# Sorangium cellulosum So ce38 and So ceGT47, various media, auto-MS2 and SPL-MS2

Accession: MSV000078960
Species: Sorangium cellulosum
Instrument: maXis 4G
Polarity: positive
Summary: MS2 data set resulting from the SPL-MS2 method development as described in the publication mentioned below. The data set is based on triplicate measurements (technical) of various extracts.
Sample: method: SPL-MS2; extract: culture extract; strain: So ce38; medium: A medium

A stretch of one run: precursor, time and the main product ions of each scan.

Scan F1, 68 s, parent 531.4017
152.0572/244
266.0886/999
267.0909/167

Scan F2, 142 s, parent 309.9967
163.0495/86
177.0671/50
177.1026/69
187.1066/62
190.0709/64
201.1228/37
204.1339/184
205.0975/999
206.1003/165
228.1703/37

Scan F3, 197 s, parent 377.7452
172.0860/37
198.0656/75
200.0810/56
201.0817/26
213.1224/30
227.1080/25
239.1483/25
240.1357/28
243.0878/999
244.0909/113
285.0977/41
297.1525/27
315.1077/26
327.2029/26
341.1237/34
359.1328/84
360.1378/42

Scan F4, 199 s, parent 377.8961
172.0859/36
198.0671/53
200.0829/26
240.1339/44
243.0879/999
244.0910/133
245.0956/25
359.1334/73
360.1372/37

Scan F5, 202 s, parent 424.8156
213.1240/999
214.1284/82
263.1386/48
301.1559/55
331.6676/67
341.1927/65
343.1295/56
354.8567/70
365.2010/55
392.7327/51
415.7208/79
416.2205/85

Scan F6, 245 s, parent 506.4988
161.0928/65
171.1130/114
172.1174/54
219.1492/722
220.1527/188
247.1443/999
248.1481/153
260.1599/269
270.1813/103
301.1906/67
324.1919/57
346.2103/181
347.2148/99
407.2213/95
426.2726/174
426.7729/117

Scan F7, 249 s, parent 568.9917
157.1327/47
185.1302/97
199.1084/182
221.1031/82
227.1021/317
229.1196/52
239.1125/98
248.1146/60
249.0978/118
257.1247/327
259.0930/69
266.1236/78
271.0599/64
272.0646/60
312.1578/63
340.1499/48
350.1455/64
356.1454/481
357.1501/128
358.1598/115
367.1733/193
368.1577/283
385.1828/136
417.2126/129
417.7113/57
426.2149/118
427.2208/149
455.2124/307
456.2151/133
467.7359/260
468.2378/255
468.7354/64
476.7402/999
477.2419/596
477.7428/155
498.2676/127

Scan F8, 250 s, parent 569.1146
185.1301/57
199.1082/141
227.1037/268
239.1143/105
249.0979/85
257.1235/373
258.1288/54
259.0941/78
266.1246/79
312.1559/43
328.1488/77
340.1484/59
345.8651/42
350.1473/73
356.1445/416
357.1465/47
358.1592/104
367.1718/96
368.1566/113
377.2453/43
385.1826/140
417.2108/115
417.7109/56
426.2170/93
427.2177/98
455.2128/255
456.2148/64
467.7352/232
468.2352/152
468.7326/54
476.7403/999
477.2424/660
477.7432/176
498.2674/93
533.2814/38
540.3013/67

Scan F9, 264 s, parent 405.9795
159.1141/43
171.1126/117
187.1090/105
213.1236/999
214.1270/191
215.1265/54
226.1569/73
231.1577/36
240.1342/122
242.1863/204
243.1921/39
254.1504/46
258.1448/82
282.1814/47
287.1552/55
300.1937/86
301.1982/51
310.1770/36
311.2086/50
335.7110/39
341.2174/142
342.2205/42
395.2226/53
397.2544/48

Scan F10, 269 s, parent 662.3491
234.1067/66
242.1129/101
302.1491/38
313.1514/128
331.1617/999
332.1629/249
332.1966/48
333.1645/42
371.7090/45
375.2025/45
398.2262/47
408.2103/41
419.2315/40
420.7204/49
426.2233/42
429.2474/47
431.2276/49
431.7281/43
442.2113/45
478.2294/282
479.2273/69
538.3593/42
544.7645/38
556.7754/38
564.2989/37
573.3046/49
579.6734/37
662.3495/163

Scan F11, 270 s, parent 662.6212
155.0807/27
185.1298/53
242.1140/92
287.1752/26
313.1505/162
314.1551/25
331.1611/999
331.2031/32
332.1638/143
332.1966/47
374.8692/47
375.2060/46
381.1856/35
389.1780/38
392.2278/32
395.2129/34
460.2160/31
478.2268/252
479.2304/83
480.2322/45
486.2749/29
501.2878/34
503.6079/31
515.2839/36
518.2692/29
526.2823/33
613.3882/53
625.9797/28

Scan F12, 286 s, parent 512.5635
171.1119/40
185.1294/58
199.1813/471
200.1837/69
215.1383/126
227.1761/999
228.1785/204
253.2163/43
280.2016/70
283.1428/83
284.1991/43
298.2132/957
299.2163/169
311.1395/59
369.2865/186
370.2897/60
397.2830/127
398.2839/44
456.2852/39
460.2403/40
462.2442/56
490.2679/53
